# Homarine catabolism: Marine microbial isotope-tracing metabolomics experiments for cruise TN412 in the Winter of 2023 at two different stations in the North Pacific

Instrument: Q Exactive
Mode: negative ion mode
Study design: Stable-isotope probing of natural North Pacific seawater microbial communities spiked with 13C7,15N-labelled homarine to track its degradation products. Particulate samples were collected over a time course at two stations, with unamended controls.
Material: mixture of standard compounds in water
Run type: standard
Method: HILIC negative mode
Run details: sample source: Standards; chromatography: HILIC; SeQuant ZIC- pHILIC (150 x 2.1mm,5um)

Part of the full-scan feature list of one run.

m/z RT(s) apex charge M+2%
121.051 114 8.0e5 1 -
136.051 114 6.1e5 - -
131.035 114 5.7e5 - -
163.062 114 5.4e5 - -
148.051 114 5.1e5 - -
124.050 114 4.9e5 - -
107.035 115 2.1e6 1 -
132.056 115 1.2e6 - -
120.056 115 8.6e5 1 6
118.040 115 4.8e5 - -
134.035 115 4.8e5 - -
105.045 116 6.9e5 - -
100.984 116 4.7e5 - -
112.984 117 4.9e5 - -
99.008 118 4.7e5 - -
101.023 119 1.0e6 - -
163.076 119 9.5e5 1 -
171.048 123 2.6e6 1 4
205.036 123 1.4e6 1 11
82.040 123 1.1e6 - -
127.058 123 5.6e5 - -
137.023 126 4.1e7 1 1
93.033 126 1.9e7 1 -
138.027 126 3.2e6 1 -
61.987 126 3.1e6 - -
61.016 126 4.8e5 - -
61.017 127 4.6e5 - -
73.028 129 7.2e5 - -
91.021 134 3.8e6 - -
145.086 134 1.4e6 - -
65.013 135 1.5e6 - -
82.040 135 1.2e6 1 8
92.024 135 1.0e6 - -
147.011 135 1.0e7 1 5
133.051 135 4.9e5 - -
99.008 136 5.3e7 1 1
145.050 136 2.3e7 1 1
101.023 136 8.7e6 1 1
161.081 136 8.1e6 1 -
61.987 136 3.0e6 - -
217.071 136 7.9e5 - -
61.017 136 6.9e5 - -
237.124 136 5.9e5 1 -
131.070 137 1.8e7 1 -
101.060 137 3.0e6 - -
85.028 137 2.0e6 - -
134.046 140 7.5e5 1 -
82.029 140 5.5e5 - -
147.065 142 2.4e6 1 -
149.027 145 5.5e6 1 5
80.964 146 6.0e5 - -
91.029 147 1.4e6 - -
82.040 147 7.9e5 - -
105.045 147 5.2e5 - -
61.987 147 3.0e6 - -
61.017 147 6.1e5 - -
61.001 147 4.6e5 - -
121.028 152 7.9e5 - -
134.046 152 4.7e5 - -
82.040 153 1.1e6 - -
81.045 153 5.2e5 - -
132.056 156 6.5e5 - -
82.040 162 8.3e5 - -
61.987 163 2.9e6 - -
103.039 168 1.1e6 - -
61.987 171 3.1e6 - -
125.035 172 2.6e6 1 -
99.008 175 1.9e6 - -
81.045 175 8.2e5 - -
66.008 175 6.3e5 - -
116.927 176 5.4e5 - -
109.040 179 1.6e6 - -
91.029 179 1.5e6 - -
132.056 179 1.0e6 - -
120.056 179 7.1e5 1 -
92.024 180 8.5e5 - -
82.029 180 4.6e5 - -
82.040 181 1.0e6 - -
80.964 188 5.0e5 - -
61.987 190 2.9e6 - -
109.040 194 8.9e5 - -
91.029 194 8.6e5 - -
116.927 195 4.6e5 - -
82.040 199 5.6e5 - -
91.029 204 9.2e5 - -
81.045 204 6.0e5 - -
87.044 204 4.7e5 - -
131.034 208 5.2e5 1 -
138.066 209 4.9e5 - -
87.044 209 4.6e5 - -
80.964 211 5.7e5 - -
91.029 212 1.0e6 - -
82.040 212 7.6e5 - -
83.024 213 1.6e6 - -
109.040 213 1.1e6 - -
82.040 215 7.9e5 - -
87.044 215 5.2e5 - -
248.973 215 1.7e7 - -
91.029 219 1.1e6 - -
61.987 222 3.2e6 - -
